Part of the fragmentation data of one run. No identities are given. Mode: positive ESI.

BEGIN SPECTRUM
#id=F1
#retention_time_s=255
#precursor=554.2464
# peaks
Ion at 148.0051, int. 71
Ion at 157.1000, int. 39
Ion at 208.0653, int. 84
Ion at 254.0069, int. 38
Ion at 413.2684, int. 37
Ion at 429.2393, int. 40
Ion at 475.3481, int. 92
Ion at 484.2521, int. 71
Ion at 500.2165, int. 114
Ion at 516.1899, int. 41
Ion at 518.2314, int. 167
Ion at 519.2137, int. 82
Ion at 520.2637, int. 41
Ion at 536.2375, int. 393
Ion at 537.2365, int. 143
Ion at 538.2279, int. 50
Ion at 538.2659, int. 37
Ion at 554.2481, int. 999
END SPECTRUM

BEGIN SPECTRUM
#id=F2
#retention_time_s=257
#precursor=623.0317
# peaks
Ion at 289.9426, int. 62
Ion at 329.9602, int. 40
Ion at 331.9531, int. 91
Ion at 351.9596, int. 77
Ion at 353.9563, int. 46
Ion at 373.9635, int. 42
Ion at 393.9713, int. 210
Ion at 413.9777, int. 128
Ion at 415.9717, int. 123
Ion at 455.9870, int. 209
Ion at 457.9828, int. 48
Ion at 475.9939, int. 216
Ion at 477.9885, int. 379
Ion at 478.9863, int. 42
Ion at 540.0063, int. 993
Ion at 541.0088, int. 116
Ion at 558.0157, int. 333
Ion at 623.0316, int. 999
END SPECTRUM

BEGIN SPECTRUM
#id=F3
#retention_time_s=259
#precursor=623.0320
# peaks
Ion at 289.9432, int. 57
Ion at 290.9263, int. 39
Ion at 331.9540, int. 106
Ion at 351.9603, int. 78
Ion at 353.9559, int. 45
Ion at 393.9705, int. 215
Ion at 413.9766, int. 123
Ion at 415.9718, int. 117
Ion at 455.9873, int. 168
Ion at 457.9856, int. 57
Ion at 475.9945, int. 209
Ion at 477.9898, int. 378
Ion at 478.9871, int. 41
Ion at 540.0060, int. 955
Ion at 541.0074, int. 112
Ion at 558.0176, int. 330
Ion at 559.0172, int. 43
Ion at 623.0323, int. 999
END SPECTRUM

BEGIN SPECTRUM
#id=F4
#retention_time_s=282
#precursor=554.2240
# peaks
Ion at 145.0983, int. 48
Ion at 253.1926, int. 47
Ion at 284.9934, int. 41
Ion at 360.2524, int. 45
Ion at 395.3030, int. 60
Ion at 418.3527, int. 57
Ion at 457.3281, int. 81
Ion at 458.3396, int. 52
Ion at 473.3235, int. 72
Ion at 475.3380, int. 999
Ion at 476.3390, int. 375
Ion at 502.2957, int. 94
Ion at 504.3225, int. 56
Ion at 518.2013, int. 149
Ion at 536.2135, int. 64
END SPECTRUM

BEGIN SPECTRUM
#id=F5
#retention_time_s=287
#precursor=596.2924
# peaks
Ion at 145.0559, int. 39
Ion at 148.0034, int. 55
Ion at 263.0230, int. 37
Ion at 413.0040, int. 48
Ion at 494.2766, int. 41
Ion at 516.2053, int. 60
Ion at 534.2140, int. 66
Ion at 557.2330, int. 40
Ion at 578.2827, int. 116
Ion at 596.2955, int. 999
END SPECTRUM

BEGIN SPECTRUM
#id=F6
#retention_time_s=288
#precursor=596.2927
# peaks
Ion at 335.9461, int. 17
Ion at 379.2978, int. 21
Ion at 544.3043, int. 17
Ion at 558.0084, int. 25
Ion at 560.2769, int. 20
Ion at 562.3289, int. 38
Ion at 578.2830, int. 158
Ion at 579.2822, int. 49
Ion at 596.2939, int. 999
END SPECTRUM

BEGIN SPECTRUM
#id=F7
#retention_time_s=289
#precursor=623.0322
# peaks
Ion at 289.9432, int. 72
Ion at 291.9375, int. 46
Ion at 331.9545, int. 125
Ion at 351.9596, int. 74
Ion at 353.9569, int. 54
Ion at 393.9706, int. 209
Ion at 413.9772, int. 136
Ion at 415.9728, int. 132
Ion at 455.9878, int. 222
Ion at 457.9820, int. 67
Ion at 475.9922, int. 241
Ion at 477.9890, int. 414
Ion at 478.9879, int. 48
Ion at 540.0063, int. 999
Ion at 541.0110, int. 136
Ion at 558.0161, int. 350
Ion at 559.0178, int. 45
Ion at 623.0318, int. 994
END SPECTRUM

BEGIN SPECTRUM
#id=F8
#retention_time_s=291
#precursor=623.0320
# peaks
Ion at 287.9471, int. 45
Ion at 289.9435, int. 59
Ion at 290.9278, int. 50
Ion at 329.9588, int. 51
Ion at 331.9534, int. 112
Ion at 351.9580, int. 80
Ion at 393.9698, int. 230
Ion at 413.9773, int. 135
Ion at 415.9732, int. 138
Ion at 455.9871, int. 177
Ion at 457.9841, int. 63
Ion at 475.9930, int. 213
Ion at 477.9878, int. 379
Ion at 478.9862, int. 49
Ion at 540.0052, int. 985
Ion at 541.0073, int. 106
Ion at 558.0157, int. 288
Ion at 623.0298, int. 999
END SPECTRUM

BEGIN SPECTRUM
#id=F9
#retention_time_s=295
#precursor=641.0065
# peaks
Ion at 133.0875, int. 163
Ion at 145.9891, int. 187
Ion at 431.0107, int. 165
Ion at 602.0295, int. 999
Ion at 603.0239, int. 213
END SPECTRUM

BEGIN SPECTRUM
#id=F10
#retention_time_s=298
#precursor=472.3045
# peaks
Ion at 110.0950, int. 42
Ion at 131.1077, int. 55
Ion at 177.1565, int. 45
Ion at 454.2948, int. 130
Ion at 455.2942, int. 61
Ion at 472.3035, int. 999
END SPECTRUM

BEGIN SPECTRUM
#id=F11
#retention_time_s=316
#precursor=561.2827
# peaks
Ion at 109.1003, int. 66
Ion at 121.0991, int. 94
Ion at 142.9381, int. 560
Ion at 148.0041, int. 912
Ion at 185.1312, int. 55
Ion at 215.1811, int. 101
Ion at 229.1991, int. 57
Ion at 256.2196, int. 55
Ion at 365.3351, int. 54
Ion at 378.1734, int. 61
Ion at 381.3272, int. 61
Ion at 400.2463, int. 58
Ion at 441.3377, int. 72
Ion at 506.3264, int. 195
Ion at 528.3128, int. 999
Ion at 529.3159, int. 190
Ion at 546.3201, int. 83
Ion at 561.2811, int. 496
END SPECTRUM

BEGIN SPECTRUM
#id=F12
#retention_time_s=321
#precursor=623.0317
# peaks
Ion at 269.9368, int. 41
Ion at 289.9430, int. 59
Ion at 291.9382, int. 41
Ion at 331.9532, int. 137
Ion at 351.9599, int. 81
Ion at 393.9710, int. 203
Ion at 413.9757, int. 146
Ion at 415.9728, int. 116
Ion at 455.9865, int. 185
Ion at 457.9823, int. 57
Ion at 475.9925, int. 192
Ion at 477.9890, int. 352
Ion at 478.9870, int. 56
Ion at 540.0062, int. 999
Ion at 541.0079, int. 119
Ion at 558.0172, int. 332
Ion at 623.0314, int. 994
END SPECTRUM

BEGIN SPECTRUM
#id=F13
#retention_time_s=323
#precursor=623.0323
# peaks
Ion at 125.9920, int. 43
Ion at 287.9471, int. 48
Ion at 289.9439, int. 64
Ion at 331.9530, int. 106
Ion at 351.9600, int. 86
Ion at 353.9545, int. 43
Ion at 373.9666, int. 46
Ion at 393.9707, int. 174
Ion at 413.9768, int. 142
Ion at 415.9738, int. 110
Ion at 455.9872, int. 183
Ion at 457.9847, int. 50
Ion at 475.9937, int. 198
Ion at 477.9892, int. 386
Ion at 540.0063, int. 999
Ion at 541.0104, int. 119
Ion at 558.0170, int. 332
Ion at 623.0324, int. 972
END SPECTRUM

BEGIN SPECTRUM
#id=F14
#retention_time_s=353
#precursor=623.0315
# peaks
Ion at 287.9486, int. 43
Ion at 289.9431, int. 65
Ion at 331.9530, int. 81
Ion at 351.9603, int. 68
Ion at 373.9636, int. 56
Ion at 393.9709, int. 223
Ion at 413.9779, int. 115
Ion at 415.9722, int. 105
Ion at 455.9878, int. 196
Ion at 457.9809, int. 56
Ion at 475.9938, int. 203
Ion at 477.9894, int. 359
Ion at 478.9937, int. 45
Ion at 540.0063, int. 918
Ion at 541.0093, int. 88
Ion at 558.0170, int. 305
Ion at 559.0173, int. 44
Ion at 623.0319, int. 999
END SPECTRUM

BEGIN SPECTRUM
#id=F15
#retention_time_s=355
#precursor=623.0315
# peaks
Ion at 287.9461, int. 46
Ion at 289.9436, int. 64
Ion at 290.9263, int. 44
Ion at 331.9525, int. 110
Ion at 351.9587, int. 75
Ion at 353.9576, int. 49
Ion at 373.9636, int. 50
Ion at 393.9702, int. 212
Ion at 413.9765, int. 140
Ion at 415.9730, int. 137
Ion at 455.9879, int. 156
Ion at 457.9867, int. 55
Ion at 475.9924, int. 208
Ion at 477.9890, int. 384
Ion at 540.0052, int. 999
Ion at 541.0092, int. 119
Ion at 558.0164, int. 362
Ion at 623.0320, int. 923
END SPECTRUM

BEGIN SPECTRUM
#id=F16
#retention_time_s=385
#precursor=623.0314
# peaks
Ion at 125.9916, int. 41
Ion at 269.9350, int. 54
Ion at 289.9425, int. 61
Ion at 331.9534, int. 118
Ion at 351.9597, int. 75
Ion at 353.9557, int. 55
Ion at 393.9716, int. 185
Ion at 413.9790, int. 112
Ion at 415.9715, int. 142
Ion at 455.9887, int. 200
Ion at 457.9844, int. 60
Ion at 475.9930, int. 226
Ion at 477.9886, int. 368
Ion at 478.9873, int. 44
Ion at 540.0067, int. 999
Ion at 541.0076, int. 99
Ion at 558.0154, int. 317
Ion at 623.0320, int. 914
END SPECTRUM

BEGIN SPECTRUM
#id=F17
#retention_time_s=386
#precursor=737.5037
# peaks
Ion at 138.9032, int. 27
Ion at 184.0743, int. 53
Ion at 187.0892, int. 28
Ion at 291.0091, int. 25
Ion at 368.9903, int. 24
Ion at 737.5005, int. 999
END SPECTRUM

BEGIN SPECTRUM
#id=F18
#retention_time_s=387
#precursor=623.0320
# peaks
Ion at 289.9427, int. 77
Ion at 291.9394, int. 45
Ion at 331.9541, int. 109
Ion at 351.9609, int. 71
Ion at 353.9562, int. 46
Ion at 393.9701, int. 226
Ion at 395.9661, int. 45
Ion at 413.9763, int. 156
Ion at 415.9726, int. 139
Ion at 455.9893, int. 178
Ion at 457.9808, int. 62
Ion at 475.9931, int. 224
Ion at 477.9898, int. 390
Ion at 478.9865, int. 49
Ion at 540.0058, int. 999
Ion at 541.0093, int. 107
Ion at 558.0165, int. 302
Ion at 623.0322, int. 899
END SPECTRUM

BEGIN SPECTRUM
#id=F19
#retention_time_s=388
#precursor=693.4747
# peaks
Ion at 134.0950, int. 25
Ion at 168.1117, int. 25
Ion at 177.1087, int. 33
Ion at 184.0728, int. 155
Ion at 435.1270, int. 27
Ion at 540.0011, int. 46
Ion at 693.4745, int. 999
END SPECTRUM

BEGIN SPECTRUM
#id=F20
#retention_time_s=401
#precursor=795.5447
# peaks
Ion at 184.0712, int. 363
Ion at 293.9797, int. 46
Ion at 466.3214, int. 52
Ion at 540.0134, int. 67
Ion at 602.0352, int. 59
Ion at 622.0297, int. 55
Ion at 729.9478, int. 51
Ion at 730.9208, int. 70
Ion at 795.5412, int. 999
END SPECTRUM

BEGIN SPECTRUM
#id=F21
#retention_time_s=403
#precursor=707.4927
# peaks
Ion at 124.9980, int. 22
Ion at 133.0823, int. 15
Ion at 147.0270, int. 8
Ion at 179.1217, int. 11
Ion at 180.1006, int. 10
Ion at 184.0735, int. 207
Ion at 185.0791, int. 35
Ion at 186.0789, int. 10
Ion at 288.9929, int. 9
Ion at 707.4891, int. 999
END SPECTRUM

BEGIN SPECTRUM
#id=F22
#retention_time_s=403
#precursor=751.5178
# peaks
Ion at 117.0929, int. 14
Ion at 133.0846, int. 32
Ion at 184.0708, int. 114
Ion at 190.0390, int. 15
Ion at 281.8378, int. 13
Ion at 527.1213, int. 14
Ion at 549.3304, int. 16
Ion at 729.9380, int. 16
Ion at 748.5892, int. 14
Ion at 751.5161, int. 999
END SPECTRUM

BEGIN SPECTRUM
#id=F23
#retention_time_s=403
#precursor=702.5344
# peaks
Ion at 133.0853, int. 116
Ion at 177.1128, int. 109
Ion at 184.0735, int. 999
Ion at 185.0757, int. 74
Ion at 221.1422, int. 54
Ion at 644.0100, int. 43
END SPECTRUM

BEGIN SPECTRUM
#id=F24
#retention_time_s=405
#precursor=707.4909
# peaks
Ion at 116.9994, int. 16
Ion at 125.0051, int. 21
Ion at 140.9065, int. 14
Ion at 151.9833, int. 15
Ion at 175.1035, int. 15
Ion at 184.0747, int. 303
Ion at 185.0777, int. 19
Ion at 186.0789, int. 19
Ion at 221.1486, int. 13
Ion at 309.0061, int. 12
Ion at 531.2573, int. 14
Ion at 644.0162, int. 21
Ion at 707.4907, int. 999
END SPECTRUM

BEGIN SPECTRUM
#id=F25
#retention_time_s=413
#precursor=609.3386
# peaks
Ion at 151.0230, int. 25
Ion at 184.0713, int. 79
Ion at 199.0451, int. 24
Ion at 256.0083, int. 24
Ion at 283.2658, int. 24
Ion at 607.3220, int. 43
Ion at 609.3393, int. 999
END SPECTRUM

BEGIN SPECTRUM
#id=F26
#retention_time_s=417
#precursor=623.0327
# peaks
Ion at 287.9464, int. 42
Ion at 289.9444, int. 76
Ion at 331.9540, int. 120
Ion at 351.9601, int. 88
Ion at 353.9551, int. 51
Ion at 373.9658, int. 58
Ion at 393.9699, int. 202
Ion at 413.9768, int. 141
Ion at 415.9724, int. 128
Ion at 455.9873, int. 182
Ion at 457.9833, int. 48
Ion at 475.9927, int. 232
Ion at 477.9886, int. 344
Ion at 478.9879, int. 49
Ion at 540.0063, int. 999
Ion at 541.0101, int. 97
Ion at 558.0166, int. 315
Ion at 623.0316, int. 852
END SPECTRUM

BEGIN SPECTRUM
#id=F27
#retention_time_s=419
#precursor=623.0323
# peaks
Ion at 289.9427, int. 67
Ion at 290.9275, int. 41
Ion at 331.9552, int. 87
Ion at 333.9490, int. 51
Ion at 351.9615, int. 81
Ion at 353.9549, int. 43
Ion at 393.9708, int. 209
Ion at 413.9780, int. 141
Ion at 415.9698, int. 127
Ion at 455.9867, int. 181
Ion at 457.9807, int. 62
Ion at 475.9930, int. 226
Ion at 477.9896, int. 419
Ion at 540.0053, int. 999
Ion at 541.0096, int. 127
Ion at 558.0165, int. 308
Ion at 623.0317, int. 963
END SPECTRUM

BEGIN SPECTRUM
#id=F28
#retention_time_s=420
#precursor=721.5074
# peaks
Ion at 184.0746, int. 98
Ion at 184.1189, int. 19
Ion at 213.1670, int. 19
Ion at 284.1768, int. 18
Ion at 395.2600, int. 18
Ion at 479.0590, int. 17
Ion at 542.4896, int. 38
Ion at 666.4818, int. 42
Ion at 721.5067, int. 999
END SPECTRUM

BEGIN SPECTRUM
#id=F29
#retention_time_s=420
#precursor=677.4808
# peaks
Ion at 133.0870, int. 27
Ion at 140.0655, int. 9
Ion at 184.0738, int. 55
Ion at 341.6563, int. 13
Ion at 677.4803, int. 999
END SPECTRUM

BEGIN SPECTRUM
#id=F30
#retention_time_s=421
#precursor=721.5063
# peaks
Ion at 184.0718, int. 149
Ion at 185.0757, int. 23
Ion at 265.1366, int. 17
Ion at 324.2735, int. 20
Ion at 542.4868, int. 25
Ion at 666.4744, int. 25
Ion at 721.5080, int. 999
END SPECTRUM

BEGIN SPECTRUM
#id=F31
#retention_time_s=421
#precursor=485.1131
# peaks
Ion at 209.0307, int. 35
Ion at 210.2135, int. 35
Ion at 223.0628, int. 68
Ion at 226.0556, int. 42
Ion at 227.0425, int. 41
Ion at 228.0394, int. 42
Ion at 283.0527, int. 55
Ion at 300.0619, int. 62
Ion at 301.0609, int. 140
Ion at 302.0628, int. 45
Ion at 485.1138, int. 999
END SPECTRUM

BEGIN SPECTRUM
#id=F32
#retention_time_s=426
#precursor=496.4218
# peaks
Ion at 133.0860, int. 999
Ion at 177.1134, int. 411
Ion at 178.1141, int. 65
Ion at 195.1252, int. 55
Ion at 239.1502, int. 92
Ion at 240.1482, int. 50
Ion at 282.2784, int. 55
Ion at 283.1775, int. 528
Ion at 284.1824, int. 159
Ion at 293.1659, int. 52
Ion at 369.2990, int. 61
END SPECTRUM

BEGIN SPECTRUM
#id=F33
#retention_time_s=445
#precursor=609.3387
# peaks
Ion at 174.0091, int. 32
Ion at 347.1914, int. 54
Ion at 607.4335, int. 38
Ion at 609.3425, int. 999
END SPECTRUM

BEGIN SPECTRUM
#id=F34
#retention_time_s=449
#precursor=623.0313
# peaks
Ion at 287.9438, int. 47
Ion at 331.9538, int. 114
Ion at 351.9602, int. 86
Ion at 353.9519, int. 56
Ion at 393.9711, int. 219
Ion at 395.9665, int. 56
Ion at 413.9776, int. 142
Ion at 415.9734, int. 134
Ion at 455.9875, int. 222
Ion at 457.9828, int. 71
Ion at 475.9920, int. 228
Ion at 477.9903, int. 381
Ion at 478.9920, int. 51
Ion at 540.0052, int. 999
Ion at 541.0110, int. 121
Ion at 558.0177, int. 337
Ion at 559.0182, int. 49
Ion at 623.0320, int. 945
END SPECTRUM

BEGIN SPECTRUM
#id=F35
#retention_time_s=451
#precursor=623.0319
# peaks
Ion at 287.9467, int. 48
Ion at 289.9450, int. 59
Ion at 331.9543, int. 112
Ion at 351.9599, int. 81
Ion at 353.9568, int. 42
Ion at 373.9660, int. 46
Ion at 393.9711, int. 188
Ion at 413.9800, int. 122
Ion at 415.9723, int. 146
Ion at 455.9867, int. 206
Ion at 457.9833, int. 59
Ion at 475.9935, int. 197
Ion at 477.9901, int. 398
Ion at 478.9842, int. 48
Ion at 540.0071, int. 999
Ion at 541.0085, int. 118
Ion at 558.0176, int. 329
Ion at 623.0316, int. 873
END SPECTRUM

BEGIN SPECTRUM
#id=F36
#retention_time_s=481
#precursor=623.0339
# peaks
Ion at 269.9384, int. 49
Ion at 287.9467, int. 49
Ion at 289.9427, int. 70
Ion at 329.9586, int. 48
Ion at 331.9544, int. 134
Ion at 351.9603, int. 78
Ion at 393.9707, int. 229
Ion at 413.9761, int. 150
Ion at 415.9716, int. 147
Ion at 455.9879, int. 197
Ion at 457.9867, int. 67
Ion at 475.9948, int. 247
Ion at 477.9903, int. 428
Ion at 478.9861, int. 54
Ion at 540.0077, int. 999
Ion at 541.0085, int. 127
Ion at 558.0184, int. 328
Ion at 623.0325, int. 991
END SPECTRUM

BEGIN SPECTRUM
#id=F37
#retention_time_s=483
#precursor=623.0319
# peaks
Ion at 274.9320, int. 44
Ion at 289.9438, int. 77
Ion at 291.9385, int. 47
Ion at 331.9533, int. 96
Ion at 351.9611, int. 93
Ion at 393.9700, int. 212
Ion at 395.9672, int. 47
Ion at 413.9763, int. 125
Ion at 415.9729, int. 131
Ion at 455.9884, int. 199
Ion at 457.9827, int. 76
Ion at 475.9939, int. 206
Ion at 477.9901, int. 388
Ion at 478.9903, int. 51
Ion at 540.0063, int. 963
Ion at 541.0088, int. 113
Ion at 558.0172, int. 324
Ion at 623.0327, int. 999
END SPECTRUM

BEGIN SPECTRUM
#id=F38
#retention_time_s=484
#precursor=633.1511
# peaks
Ion at 223.0637, int. 111
Ion at 224.0624, int. 81
Ion at 225.0574, int. 131
Ion at 227.0415, int. 43
Ion at 285.0111, int. 89
Ion at 286.0088, int. 46
Ion at 287.0094, int. 94
Ion at 299.0636, int. 149
Ion at 300.0606, int. 85
Ion at 301.0599, int. 102
Ion at 303.0219, int. 42
Ion at 355.0718, int. 94
Ion at 356.0717, int. 111
Ion at 357.0682, int. 147
Ion at 358.0683, int. 99
Ion at 361.0305, int. 85
Ion at 375.0864, int. 39
Ion at 633.1511, int. 999
END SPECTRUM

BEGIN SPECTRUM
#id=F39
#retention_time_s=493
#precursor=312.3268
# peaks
Ion at 102.0932, int. 61
Ion at 130.1218, int. 119
Ion at 230.1491, int. 53
Ion at 269.1476, int. 61
Ion at 293.2475, int. 59
Ion at 312.3286, int. 999
END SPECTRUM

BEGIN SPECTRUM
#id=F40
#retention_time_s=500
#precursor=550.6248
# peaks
Ion at 123.1144, int. 51
Ion at 232.2034, int. 56
Ion at 280.2638, int. 73
Ion at 281.2887, int. 47
Ion at 282.2804, int. 159
Ion at 321.1275, int. 77
Ion at 331.8119, int. 54
Ion at 336.1901, int. 44
Ion at 363.2458, int. 44
Ion at 437.1078, int. 62
Ion at 437.1381, int. 45
Ion at 494.0093, int. 105
Ion at 550.6239, int. 999
END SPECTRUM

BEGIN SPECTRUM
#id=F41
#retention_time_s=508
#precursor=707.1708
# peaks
Ion at 184.0728, int. 999
Ion at 185.0763, int. 109
Ion at 223.0637, int. 153
Ion at 224.0630, int. 111
Ion at 285.0067, int. 106
Ion at 286.0090, int. 91
Ion at 299.0667, int. 181
Ion at 300.0679, int. 114
Ion at 301.0541, int. 82
Ion at 355.0713, int. 75
Ion at 356.0703, int. 166
Ion at 357.0672, int. 231
Ion at 359.0310, int. 130
Ion at 372.0936, int. 70
Ion at 373.0916, int. 116
Ion at 430.0922, int. 70
Ion at 431.0924, int. 58
Ion at 707.1690, int. 874
END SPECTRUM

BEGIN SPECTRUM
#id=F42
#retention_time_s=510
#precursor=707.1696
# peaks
Ion at 184.0730, int. 71
Ion at 223.0648, int. 83
Ion at 224.0662, int. 38
Ion at 225.0570, int. 54
Ion at 285.0089, int. 62
Ion at 287.0086, int. 58
Ion at 299.0616, int. 99
Ion at 300.0627, int. 83
Ion at 301.0601, int. 82
Ion at 355.0712, int. 95
Ion at 356.0727, int. 95
Ion at 357.0685, int. 175
Ion at 358.0693, int. 49
Ion at 359.0296, int. 68
Ion at 360.0293, int. 57
Ion at 361.0267, int. 82
Ion at 431.0923, int. 37
Ion at 707.1690, int. 999
END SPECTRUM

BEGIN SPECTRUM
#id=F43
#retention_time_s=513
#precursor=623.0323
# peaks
Ion at 289.9439, int. 69
Ion at 331.9540, int. 111
Ion at 333.9500, int. 45
Ion at 351.9606, int. 86
Ion at 353.9557, int. 46
Ion at 393.9702, int. 191
Ion at 413.9768, int. 157
Ion at 415.9725, int. 130
Ion at 455.9878, int. 184
Ion at 457.9821, int. 52
Ion at 475.9940, int. 215
Ion at 477.9884, int. 391
Ion at 478.9878, int. 52
Ion at 540.0066, int. 999
Ion at 541.0089, int. 107
Ion at 558.0162, int. 309
Ion at 623.0333, int. 935
END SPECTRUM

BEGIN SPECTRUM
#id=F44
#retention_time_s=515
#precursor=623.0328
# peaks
Ion at 287.9497, int. 50
Ion at 289.9449, int. 62
Ion at 290.9281, int. 41
Ion at 329.9572, int. 42
Ion at 331.9550, int. 110
Ion at 351.9599, int. 103
Ion at 353.9586, int. 45
Ion at 393.9721, int. 187
Ion at 413.9769, int. 160
Ion at 415.9725, int. 145
Ion at 455.9881, int. 194
Ion at 457.9839, int. 62
Ion at 475.9937, int. 232
Ion at 477.9891, int. 363
Ion at 540.0067, int. 999
Ion at 541.0063, int. 99
Ion at 558.0164, int. 333
Ion at 623.0327, int. 930
END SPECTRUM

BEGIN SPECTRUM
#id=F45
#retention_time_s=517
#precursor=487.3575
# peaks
Ion at 183.0770, int. 57
Ion at 259.1165, int. 59
Ion at 277.1237, int. 999
Ion at 278.1265, int. 165
Ion at 319.1715, int. 201
Ion at 320.1741, int. 48
END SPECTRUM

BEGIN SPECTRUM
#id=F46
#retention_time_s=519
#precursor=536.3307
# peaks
Ion at 106.0736, int. 66
Ion at 121.0996, int. 67
Ion at 239.1535, int. 78
Ion at 253.0417, int. 842
Ion at 256.2601, int. 64
Ion at 271.0577, int. 116
Ion at 280.2735, int. 77
Ion at 281.3004, int. 105
Ion at 282.2826, int. 888
Ion at 283.2862, int. 111
Ion at 294.0719, int. 81
Ion at 299.2997, int. 65
Ion at 309.1075, int. 892
Ion at 310.1080, int. 199
Ion at 327.1209, int. 100
Ion at 365.1663, int. 999
Ion at 366.1701, int. 215
Ion at 421.2258, int. 198
END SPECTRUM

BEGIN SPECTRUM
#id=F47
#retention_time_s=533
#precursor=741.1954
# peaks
Ion at 149.0455, int. 115
Ion at 167.0549, int. 451
Ion at 225.0440, int. 223
Ion at 239.0945, int. 359
Ion at 240.0947, int. 83
Ion at 281.0514, int. 119
Ion at 285.0082, int. 84
Ion at 299.0612, int. 999
Ion at 300.0635, int. 220
Ion at 301.0590, int. 100
Ion at 344.9764, int. 169
Ion at 355.0711, int. 119
Ion at 359.0291, int. 528
Ion at 360.0295, int. 148
Ion at 361.0260, int. 66
Ion at 415.0363, int. 165
Ion at 416.0378, int. 61
Ion at 429.0918, int. 62
END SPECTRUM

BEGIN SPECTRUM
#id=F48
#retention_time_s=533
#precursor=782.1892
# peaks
Ion at 167.0549, int. 68
Ion at 184.0739, int. 989
Ion at 223.0641, int. 92
Ion at 225.0582, int. 109
Ion at 285.0141, int. 67
Ion at 299.0598, int. 111
Ion at 300.0623, int. 126
Ion at 301.0626, int. 115
Ion at 305.0192, int. 58
Ion at 355.0706, int. 118
Ion at 356.0727, int. 114
Ion at 357.0676, int. 168
Ion at 358.0686, int. 83
Ion at 359.0341, int. 84
Ion at 360.0289, int. 70
Ion at 361.0289, int. 116
Ion at 373.0991, int. 57
Ion at 782.1898, int. 999
END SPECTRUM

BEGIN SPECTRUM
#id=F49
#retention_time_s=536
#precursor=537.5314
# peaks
Ion at 207.0974, int. 46
Ion at 215.0276, int. 46
Ion at 253.0414, int. 142
Ion at 256.2731, int. 55
Ion at 281.2906, int. 148
Ion at 282.2801, int. 999
Ion at 283.2796, int. 188
Ion at 284.2912, int. 58
Ion at 285.0074, int. 54
Ion at 299.2520, int. 48
Ion at 299.3058, int. 180
Ion at 419.9827, int. 59
END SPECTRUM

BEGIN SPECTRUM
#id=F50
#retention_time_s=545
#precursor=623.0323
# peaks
Ion at 289.9435, int. 59
Ion at 331.9527, int. 101
Ion at 333.9495, int. 42
Ion at 351.9587, int. 72
Ion at 393.9707, int. 173
Ion at 395.9691, int. 43
Ion at 413.9769, int. 135
Ion at 415.9736, int. 121
Ion at 455.9874, int. 165
Ion at 457.9844, int. 53
Ion at 475.9938, int. 183
Ion at 477.9897, int. 339
Ion at 478.9902, int. 43
Ion at 540.0062, int. 944
Ion at 541.0090, int. 92
Ion at 558.0176, int. 301
Ion at 559.0211, int. 40
Ion at 623.0327, int. 999
END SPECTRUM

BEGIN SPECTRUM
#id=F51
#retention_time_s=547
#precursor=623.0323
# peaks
Ion at 287.9484, int. 40
Ion at 289.9435, int. 76
Ion at 331.9548, int. 108
Ion at 351.9605, int. 70
Ion at 353.9543, int. 46
Ion at 373.9653, int. 48
Ion at 393.9702, int. 197
Ion at 413.9770, int. 131
Ion at 415.9731, int. 130
Ion at 455.9863, int. 181
Ion at 457.9849, int. 58
Ion at 475.9939, int. 206
Ion at 477.9899, int. 367
Ion at 478.9924, int. 46
Ion at 540.0065, int. 999
Ion at 541.0084, int. 99
Ion at 558.0176, int. 351
Ion at 623.0323, int. 909
END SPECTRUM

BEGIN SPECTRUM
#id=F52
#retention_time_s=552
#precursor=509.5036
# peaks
Ion at 226.2190, int. 76
Ion at 253.2658, int. 114
Ion at 254.2490, int. 999
Ion at 255.2513, int. 123
Ion at 271.2737, int. 93
Ion at 281.2959, int. 128
Ion at 282.2790, int. 815
Ion at 283.2805, int. 112
Ion at 299.3057, int. 101
Ion at 310.3079, int. 65
END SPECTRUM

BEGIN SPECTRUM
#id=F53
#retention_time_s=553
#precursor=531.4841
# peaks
Ion at 97.1021, int. 49
Ion at 107.0864, int. 43
Ion at 137.0927, int. 49
Ion at 193.2034, int. 41
Ion at 195.0689, int. 43
Ion at 529.3756, int. 91
Ion at 531.4890, int. 999
END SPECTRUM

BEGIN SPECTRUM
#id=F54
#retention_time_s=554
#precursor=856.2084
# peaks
Ion at 167.0543, int. 99
Ion at 223.0646, int. 182
Ion at 225.0524, int. 108
Ion at 285.0124, int. 104
Ion at 299.0642, int. 234
Ion at 300.0639, int. 171
Ion at 301.0588, int. 220
Ion at 355.0724, int. 457
Ion at 356.0722, int. 305
Ion at 357.0700, int. 409
Ion at 358.0685, int. 160
Ion at 359.0320, int. 227
Ion at 360.0322, int. 117
Ion at 361.0259, int. 232
Ion at 371.1021, int. 142
Ion at 373.0947, int. 130
Ion at 431.0847, int. 109
Ion at 856.2081, int. 999
END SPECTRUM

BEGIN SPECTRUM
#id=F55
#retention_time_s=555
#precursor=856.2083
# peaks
Ion at 223.0632, int. 365
Ion at 224.0667, int. 139
Ion at 286.0128, int. 165
Ion at 299.0582, int. 291
Ion at 301.0606, int. 310
Ion at 303.0216, int. 133
Ion at 355.0723, int. 315
Ion at 356.0775, int. 415
Ion at 357.0702, int. 838
Ion at 358.0698, int. 229
Ion at 359.0324, int. 315
Ion at 360.0326, int. 211
Ion at 361.0262, int. 173
Ion at 373.0744, int. 189
Ion at 375.0797, int. 198
Ion at 429.0863, int. 147
Ion at 431.0952, int. 181
Ion at 856.2062, int. 999
END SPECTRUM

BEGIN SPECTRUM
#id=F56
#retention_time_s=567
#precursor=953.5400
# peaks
Ion at 149.0634, int. 73
Ion at 163.1107, int. 355
Ion at 205.1247, int. 118
Ion at 415.1737, int. 237
Ion at 527.3003, int. 67
Ion at 528.3019, int. 78
Ion at 563.2269, int. 999
Ion at 564.2304, int. 382
Ion at 565.2323, int. 77
Ion at 619.2856, int. 575
Ion at 620.2964, int. 270
Ion at 675.3521, int. 564
Ion at 676.3600, int. 253
Ion at 677.3644, int. 63
Ion at 711.2756, int. 56
Ion at 731.4153, int. 409
Ion at 732.4124, int. 139
Ion at 733.4219, int. 80
END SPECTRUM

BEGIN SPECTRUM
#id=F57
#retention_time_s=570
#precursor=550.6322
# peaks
Ion at 109.0675, int. 55
Ion at 115.9706, int. 53
Ion at 151.1499, int. 60
Ion at 177.0915, int. 80
Ion at 195.1011, int. 108
Ion at 195.1270, int. 192
Ion at 200.0989, int. 49
Ion at 237.1236, int. 53
Ion at 282.2791, int. 63
Ion at 288.9365, int. 63
Ion at 294.2384, int. 48
Ion at 420.3296, int. 51
Ion at 494.0009, int. 120
Ion at 550.6281, int. 999
END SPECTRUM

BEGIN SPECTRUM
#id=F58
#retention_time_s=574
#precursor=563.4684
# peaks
Ion at 153.0525, int. 71
Ion at 191.1029, int. 42
Ion at 193.0936, int. 45
Ion at 207.1026, int. 118
Ion at 209.1176, int. 999
Ion at 210.1234, int. 96
Ion at 219.1046, int. 55
Ion at 231.1417, int. 65
Ion at 237.1140, int. 453
Ion at 282.2798, int. 333
Ion at 283.2877, int. 61
Ion at 309.3215, int. 48
Ion at 310.3098, int. 242
Ion at 311.3133, int. 94
END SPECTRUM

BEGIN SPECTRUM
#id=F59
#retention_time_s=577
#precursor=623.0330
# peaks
Ion at 204.9747, int. 41
Ion at 287.9488, int. 47
Ion at 289.9435, int. 59
Ion at 331.9541, int. 108
Ion at 351.9599, int. 81
Ion at 353.9556, int. 51
Ion at 393.9702, int. 243
Ion at 413.9788, int. 137
Ion at 415.9725, int. 136
Ion at 455.9876, int. 164
Ion at 457.9832, int. 54
Ion at 475.9937, int. 224
Ion at 477.9900, int. 354
Ion at 540.0059, int. 907
Ion at 541.0079, int. 108
Ion at 558.0161, int. 301
Ion at 559.0153, int. 38
Ion at 623.0307, int. 999
END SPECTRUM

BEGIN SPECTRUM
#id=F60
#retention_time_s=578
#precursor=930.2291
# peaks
Ion at 223.0632, int. 345
Ion at 285.0091, int. 287
Ion at 287.0067, int. 293
Ion at 299.0622, int. 755
Ion at 301.0601, int. 402
Ion at 355.0708, int. 999
Ion at 356.0697, int. 906
Ion at 357.0680, int. 953
Ion at 358.0668, int. 572
Ion at 359.0275, int. 663
Ion at 360.0304, int. 370
Ion at 361.0305, int. 491
Ion at 371.1010, int. 331
Ion at 373.0981, int. 578
Ion at 374.0916, int. 331
Ion at 430.0900, int. 324
Ion at 431.0884, int. 327
Ion at 930.2282, int. 877
END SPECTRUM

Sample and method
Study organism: Chordata
MS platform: maXis
This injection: animal group: fish; health: no disease reported; material: feces (bile acid extract); method: C18 reverse phase, ESI positive, maXis Impact HD; extract: methanol (100%)
Study: TEST Bile Acids
